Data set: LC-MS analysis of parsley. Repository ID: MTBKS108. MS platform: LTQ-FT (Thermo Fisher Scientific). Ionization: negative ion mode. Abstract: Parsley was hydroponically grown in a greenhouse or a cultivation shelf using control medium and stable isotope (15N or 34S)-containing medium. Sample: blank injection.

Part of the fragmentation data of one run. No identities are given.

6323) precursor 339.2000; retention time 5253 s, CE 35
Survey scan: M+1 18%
170.1123, 5 | 182.9588, 100 | 184.0954, 8 | 197.0691, 3 | 212.1000, 6 | 225.1021, 2 | 239.1399, 3 | 253.2003, 2 | 275.2233, 3 | 295.2424, 7 | 320.7203, 3 | 321.3779, 12

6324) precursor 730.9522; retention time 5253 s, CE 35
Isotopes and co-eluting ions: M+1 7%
269.0406, 58 | 281.0342, 47 | 298.2074, 8 | 331.1000, 26 | 387.1469, 7 | 419.0457, 15 | 420.0685, 6 | 447.2259, 28 | 456.2895, 7 | 465.1472, 5 | 481.8122, 7 | 494.9930, 11 | 496.5681, 9 | 503.5780, 8 | 531.2006, 22 | 545.5920, 33 | 563.1782, 8 | 574.2148, 12 | 596.1700, 5 | 608.5296, 17 | 630.4688, 9 | 641.7646, 12 | 657.2850, 16 | 663.1981, 8 | 668.4106, 13 | 670.0448, 7 | 671.3843, 24 | 673.8525, 6 | 684.5549, 7 | 685.2032, 8 | 694.5702, 18 | 712.2695, 9 | 712.9073, 22 | 713.5512, 100 | 714.4263, 38

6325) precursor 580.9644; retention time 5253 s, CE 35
194.9662, 5 | 268.9325, 7 | 280.9609, 8 | 288.2228, 8 | 317.3099, 7 | 319.1804, 9 | 323.7370, 8 | 331.0197, 19 | 331.6625, 9 | 380.9984, 46 | 431.8520, 16 | 464.1678, 10 | 465.3243, 9 | 477.9579, 8 | 492.9986, 9 | 500.0342, 7 | 515.5447, 7 | 518.5806, 33 | 519.4667, 27 | 520.5194, 19 | 521.8076, 8 | 522.6474, 13 | 523.4206, 16 | 534.3655, 21 | 535.3514, 25 | 536.3537, 9 | 537.2459, 37 | 544.3497, 12 | 545.5242, 11 | 547.3599, 6 | 548.5449, 5 | 551.2687, 13 | 561.0661, 17 | 562.5791, 57 | 563.6442, 100 | 565.4678, 16

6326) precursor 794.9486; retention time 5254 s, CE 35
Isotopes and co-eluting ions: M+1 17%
538.4418, 2 | 730.9998, 100 | 748.4706, 18 | 751.0295, 2 | 775.0747, 5 | 777.5183, 2

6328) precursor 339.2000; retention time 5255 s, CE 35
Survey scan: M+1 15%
169.9489, 5 | 182.9808, 100 | 184.0764, 10 | 197.0870, 2 | 212.0184, 5 | 225.1155, 3 | 239.1778, 3 | 253.1338, 3 | 275.3328, 6 | 295.3033, 5 | 321.1649, 12

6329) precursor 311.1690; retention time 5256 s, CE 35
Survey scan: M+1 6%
169.9924, 6 | 183.0397, 100 | 184.1279, 81 | 185.0065, 4 | 197.0060, 4 | 198.0837, 8 | 211.0044, 2 | 239.1328, 4 | 247.2304, 13 | 251.3055, 2 | 252.9106, 5 | 265.3138, 3 | 266.2582, 3 | 267.1736, 20 | 268.0712, 3 | 269.2586, 5 | 275.1827, 4 | 283.2641, 3 | 291.1205, 3 | 293.2088, 59 | 294.0082, 2

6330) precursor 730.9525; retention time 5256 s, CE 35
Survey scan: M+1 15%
218.9401, 26 | 268.9772, 92 | 280.9664, 61 | 327.3400, 28 | 328.2370, 21 | 331.0485, 47 | 367.1850, 27 | 369.0162, 13 | 381.0037, 100 | 431.0524, 24 | 468.9689, 58 | 480.9137, 56 | 482.2942, 14 | 495.4442, 19 | 508.9031, 13 | 519.4123, 51 | 523.1016, 45 | 531.2563, 25 | 542.1288, 18 | 583.3029, 19 | 611.2995, 32 | 614.5734, 34 | 643.0983, 29 | 656.7563, 32 | 667.1562, 58 | 669.1500, 26 | 684.1002, 15 | 685.7993, 15 | 686.8670, 59 | 687.5694, 28 | 694.0997, 19 | 696.4929, 13 | 702.6140, 50 | 711.0780, 40 | 712.2314, 49 | 715.1201, 48

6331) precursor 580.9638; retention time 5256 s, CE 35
231.0781, 14 | 255.0407, 20 | 262.3217, 11 | 281.0907, 77 | 282.0551, 10 | 318.9373, 14 | 331.0983, 38 | 343.0899, 12 | 368.8073, 20 | 377.3331, 20 | 381.0844, 72 | 397.2184, 19 | 428.5174, 22 | 463.1586, 10 | 466.2219, 20 | 468.9188, 20 | 481.3782, 33 | 492.9348, 12 | 496.9697, 19 | 507.4022, 13 | 509.1579, 12 | 512.2672, 16 | 517.3773, 11 | 518.7365, 43 | 521.4064, 38 | 523.3299, 39 | 534.2031, 18 | 535.3440, 75 | 536.3757, 34 | 537.4162, 29 | 544.2079, 17 | 545.6321, 17 | 561.2261, 19 | 562.7292, 60 | 563.4567, 100 | 575.4182, 10

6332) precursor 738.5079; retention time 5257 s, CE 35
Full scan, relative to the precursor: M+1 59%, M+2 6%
279.1917, 100 | 339.2071, 4 | 372.2635, 4 | 402.3361, 4 | 444.3498, 3 | 458.4436, 21 | 476.5147, 3 | 541.1784, 2 | 557.8891, 6 | 560.1675, 3 | 570.3034, 2 | 602.1028, 2 | 617.5760, 5 | 622.5402, 2 | 630.9445, 13 | 638.7032, 5 | 654.1712, 3 | 674.0696, 4 | 676.7469, 10 | 678.0795, 2 | 691.7091, 12 | 694.3488, 3 | 701.9105, 3 | 719.0869, 5 | 720.0709, 5 | 721.2142, 2 | 723.2578, 4

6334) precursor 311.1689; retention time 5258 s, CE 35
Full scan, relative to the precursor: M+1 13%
183.1757, 100 | 184.1244, 73 | 185.0750, 3 | 197.0813, 2 | 197.9632, 2 | 239.2004, 5 | 243.1865, 4 | 253.1922, 3 | 261.2423, 2 | 265.1635, 3 | 266.7123, 5 | 269.1134, 2 | 283.2399, 7 | 290.9067, 2 | 293.2282, 44 | 294.7371, 4

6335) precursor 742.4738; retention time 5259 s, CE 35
278.3150, 4 | 412.3939, 6 | 413.2230, 4 | 505.2455, 100 | 506.3358, 38

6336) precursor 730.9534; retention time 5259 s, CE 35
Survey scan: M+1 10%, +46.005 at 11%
219.1628, 37 | 255.0874, 39 | 279.3491, 14 | 281.1612, 40 | 307.2516, 21 | 313.2120, 17 | 331.1685, 33 | 371.3304, 14 | 381.1259, 89 | 391.4297, 29 | 403.3321, 27 | 422.8656, 23 | 431.0161, 33 | 446.2100, 13 | 473.4229, 22 | 481.0493, 25 | 493.4216, 20 | 495.3007, 19 | 500.2401, 29 | 531.3185, 12 | 546.9267, 19 | 572.9883, 14 | 581.0986, 52 | 650.6953, 15 | 656.6308, 37 | 668.2050, 15 | 672.5345, 60 | 678.1194, 89 | 684.2863, 33 | 686.4367, 41 | 703.0607, 20 | 710.7924, 100 | 712.1135, 46 | 713.0373, 37 | 713.9182, 12 | 715.6608, 21

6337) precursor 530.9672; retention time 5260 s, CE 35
219.0134, 26 | 253.3206, 20 | 268.0168, 7 | 269.3159, 26 | 270.2401, 19 | 281.0899, 78 | 282.8892, 13 | 299.2958, 24 | 301.3384, 13 | 305.2712, 11 | 329.7328, 31 | 331.0520, 100 | 332.0944, 16 | 346.2333, 13 | 355.8222, 19 | 358.3987, 7 | 374.9467, 8 | 379.1242, 12 | 398.4821, 10 | 430.8262, 18 | 434.2251, 20 | 440.4517, 23 | 442.4405, 8 | 443.3755, 23 | 463.2512, 13 | 471.2681, 53 | 472.4232, 11 | 476.9924, 13 | 484.9072, 8 | 487.4902, 18 | 489.3178, 25 | 494.3521, 21 | 496.2197, 12 | 512.3538, 46 | 513.1940, 50 | 514.2116, 10

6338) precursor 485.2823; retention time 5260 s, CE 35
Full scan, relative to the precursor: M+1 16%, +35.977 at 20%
158.9716, 4 | 186.9171, 33 | 187.9566, 5 | 265.3208, 4 | 280.2620, 45 | 281.2579, 4 | 297.7519, 5 | 302.8211, 4 | 386.4003, 2 | 397.3118, 3 | 405.4587, 6 | 407.4221, 3 | 413.4331, 8 | 414.4519, 4 | 421.4482, 64 | 422.3092, 12 | 423.2601, 7 | 425.4087, 6 | 427.1560, 5 | 428.1787, 31 | 429.3340, 28 | 430.5246, 10 | 439.1546, 13 | 440.1759, 5 | 441.3288, 6 | 443.8630, 4 | 449.3250, 6 | 451.3998, 4 | 455.3078, 3 | 456.1058, 4 | 457.3261, 3 | 466.6790, 12 | 467.4649, 26 | 469.2377, 100 | 470.3745, 90 | 471.4091, 7

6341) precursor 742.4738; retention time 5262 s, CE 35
253.3111, 2 | 277.2466, 9 | 278.2894, 3 | 412.3176, 11 | 413.4031, 4 | 487.4719, 2 | 505.2744, 100 | 506.3418, 35

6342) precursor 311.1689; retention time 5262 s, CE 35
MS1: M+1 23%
182.9924, 100 | 184.0258, 70 | 185.0749, 2 | 197.9907, 2 | 225.2463, 2 | 239.2058, 3 | 240.2065, 3 | 247.2057, 13 | 249.1400, 27 | 265.2321, 4 | 267.2654, 23 | 269.2424, 2 | 283.1943, 6 | 290.9219, 4 | 293.2314, 49 | 295.0092, 4

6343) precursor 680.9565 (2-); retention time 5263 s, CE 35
218.9506, 33 | 251.1356, 22 | 269.1527, 29 | 276.9578, 18 | 279.4275, 35 | 280.9551, 55 | 331.0120, 15 | 380.9879, 43 | 387.7742, 21 | 431.1568, 28 | 445.2126, 24 | 468.9583, 12 | 474.3923, 31 | 478.7464, 17 | 480.9357, 44 | 485.0518, 14 | 501.4191, 16 | 544.9719, 21 | 565.7242, 13 | 576.4946, 18 | 593.8250, 23 | 601.4766, 34 | 603.1279, 13 | 613.2045, 36 | 619.9327, 33 | 621.4871, 20 | 634.5279, 62 | 638.9219, 16 | 641.1868, 17 | 644.7559, 20 | 651.4024, 19 | 658.9898, 12 | 661.1149, 65 | 662.6195, 100 | 663.7394, 48 | 675.5171, 12

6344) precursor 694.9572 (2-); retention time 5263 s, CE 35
627.1838, 2 | 631.0859, 100 | 650.7232, 2 | 655.1318, 2 | 676.6577, 3

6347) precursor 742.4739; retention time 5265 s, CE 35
277.1433, 10 | 278.3248, 5 | 412.3430, 10 | 413.3224, 5 | 487.5105, 3 | 505.2175, 100 | 506.3763, 38

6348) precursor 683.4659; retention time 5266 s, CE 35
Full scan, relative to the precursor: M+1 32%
253.3188, 31 | 255.2577, 43 | 277.2670, 100 | 279.2652, 46 | 281.3043, 2 | 283.1997, 2 | 346.3741, 3 | 405.4580, 2 | 411.1237, 3 | 416.3401, 5 | 417.0413, 7 | 421.2032, 9 | 423.3290, 13 | 445.5216, 3 | 508.4492, 2 | 512.8599, 4 | 517.1339, 5 | 522.1505, 2 | 531.4236, 2 | 592.2877, 3 | 599.0707, 6 | 615.2836, 4 | 621.2280, 4 | 623.2838, 5 | 624.9443, 6 | 637.3199, 5 | 639.5114, 7 | 651.5206, 5 | 653.5175, 2 | 655.3253, 4 | 662.9232, 2 | 664.5650, 5 | 665.6302, 10 | 666.2652, 3

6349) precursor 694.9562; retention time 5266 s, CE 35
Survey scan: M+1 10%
437.2819, 2 | 481.1074, 3 | 631.0298, 100 | 660.3496, 2 | 676.1852, 2

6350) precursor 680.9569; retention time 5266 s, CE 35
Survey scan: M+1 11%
219.0584, 33 | 253.1569, 25 | 269.2767, 51 | 280.8717, 100 | 282.8711, 21 | 330.9690, 14 | 337.1151, 13 | 353.2521, 36 | 380.9301, 62 | 479.3065, 27 | 481.1310, 73 | 506.7625, 14 | 508.1491, 13 | 512.1995, 14 | 531.1461, 15 | 537.2766, 47 | 581.3952, 42 | 583.8126, 22 | 603.2840, 20 | 607.6556, 34 | 613.3307, 29 | 617.1433, 16 | 620.1808, 32 | 634.4367, 44 | 635.2312, 77 | 636.5518, 19 | 637.1610, 24 | 641.1262, 27 | 642.1736, 30 | 644.4240, 18 | 645.5397, 18 | 651.8129, 20 | 660.9517, 26 | 662.1038, 42 | 662.7642, 49 | 663.3759, 58

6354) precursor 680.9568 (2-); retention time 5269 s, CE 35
251.3279, 21 | 268.9702, 43 | 279.3994, 51 | 281.1472, 100 | 321.1410, 27 | 349.9691, 20 | 369.2251, 22 | 371.4155, 11 | 385.4335, 13 | 400.9628, 14 | 411.2372, 14 | 417.6080, 16 | 431.1066, 61 | 481.1229, 60 | 535.4807, 18 | 538.3815, 20 | 562.3309, 12 | 580.9958, 14 | 582.6714, 11 | 601.8400, 25 | 603.2344, 37 | 604.2156, 12 | 612.2239, 27 | 618.7372, 38 | 619.7397, 43 | 621.2810, 28 | 634.8850, 17 | 635.9547, 39 | 637.3457, 41 | 641.0145, 14 | 642.6617, 17 | 646.5665, 15 | 652.6668, 21 | 661.0880, 39 | 662.3435, 80 | 663.2259, 67

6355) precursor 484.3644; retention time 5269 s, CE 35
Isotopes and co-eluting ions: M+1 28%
169.1994, 3 | 187.1030, 100 | 255.0494, 3 | 256.2597, 2 | 265.2293, 3 | 280.0753, 27 | 386.0742, 2 | 413.2470, 10 | 421.4197, 27 | 423.9905, 4 | 427.1916, 3 | 428.2673, 15 | 429.2747, 13 | 438.0404, 7 | 440.2219, 3 | 440.8972, 2 | 448.1765, 3 | 452.2021, 2 | 454.9668, 3 | 466.3315, 14 | 467.3016, 4 | 469.3516, 72 | 470.3034, 13

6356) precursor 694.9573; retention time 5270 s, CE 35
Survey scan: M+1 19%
630.9394, 100 | 675.1855, 3 | 676.5234, 2

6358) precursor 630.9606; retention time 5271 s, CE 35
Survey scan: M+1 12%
218.9200, 24 | 255.1021, 7 | 269.0766, 14 | 281.1387, 100 | 282.0316, 12 | 319.1844, 42 | 330.8891, 89 | 346.3091, 10 | 350.1793, 6 | 365.2342, 6 | 369.0323, 40 | 370.3870, 8 | 374.8951, 6 | 381.0027, 25 | 397.2621, 11 | 422.7579, 15 | 427.0437, 29 | 431.0750, 19 | 463.2407, 6 | 481.0675, 36 | 496.4312, 8 | 516.5378, 8 | 527.3950, 12 | 542.6698, 6 | 561.8541, 8 | 566.7039, 11 | 570.3282, 7 | 571.3764, 12 | 577.6699, 12 | 584.1815, 11 | 585.1111, 18 | 586.4211, 18 | 587.7659, 16 | 594.5694, 12 | 601.9910, 8 | 612.4727, 47

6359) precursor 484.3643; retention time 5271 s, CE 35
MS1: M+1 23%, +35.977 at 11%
168.9350, 3 | 187.0891, 100 | 280.1401, 30 | 314.1580, 2 | 372.2494, 4 | 386.2255, 3 | 392.4765, 3 | 421.3526, 40 | 427.1098, 5 | 428.3315, 12 | 429.3753, 18 | 438.1976, 11 | 455.3670, 2 | 466.3435, 9 | 467.3970, 7 | 469.3075, 62 | 470.4389, 28

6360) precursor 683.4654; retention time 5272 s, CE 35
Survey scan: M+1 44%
251.1698, 3 | 253.1535, 26 | 255.3169, 57 | 277.3240, 100 | 279.2582, 27 | 281.1730, 5 | 325.0471, 2 | 369.4392, 3 | 399.4734, 3 | 423.3411, 20 | 468.3105, 2 | 481.3553, 3 | 491.5136, 2 | 567.1251, 4 | 569.5182, 5 | 576.8661, 3 | 584.4701, 5 | 594.3769, 9 | 597.3956, 7 | 618.9625, 3 | 625.4125, 3 | 638.7627, 7 | 639.9444, 3 | 654.9928, 2 | 663.0558, 6 | 665.1299, 20 | 665.7568, 7 | 669.1543, 6 | 673.8824, 3

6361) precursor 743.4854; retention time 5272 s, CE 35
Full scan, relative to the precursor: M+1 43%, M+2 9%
255.0138, 4 | 256.1825, 5 | 280.2348, 3 | 415.3710, 3 | 507.3443, 17 | 508.3506, 34 | 509.4139, 30 | 680.9763, 100 | 683.9579, 3 | 727.3936, 13

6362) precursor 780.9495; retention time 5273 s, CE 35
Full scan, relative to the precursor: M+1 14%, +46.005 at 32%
281.0329, 19 | 381.1525, 65 | 384.0283, 13 | 397.2938, 14 | 404.1036, 11 | 435.2590, 27 | 436.3951, 29 | 449.3329, 32 | 450.0577, 15 | 473.7825, 11 | 481.0651, 20 | 495.4422, 10 | 497.4620, 11 | 530.9788, 26 | 560.8204, 9 | 567.5568, 10 | 575.6884, 11 | 581.0062, 11 | 589.7162, 20 | 610.3778, 18 | 622.4421, 15 | 626.7088, 19 | 630.1554, 25 | 666.5201, 12 | 677.3365, 11 | 693.5478, 11 | 711.7449, 9 | 713.3511, 13 | 719.4945, 10 | 723.1108, 41 | 734.8486, 14 | 741.3970, 13 | 744.5526, 29 | 749.4537, 16 | 760.5236, 17 | 762.4811, 100
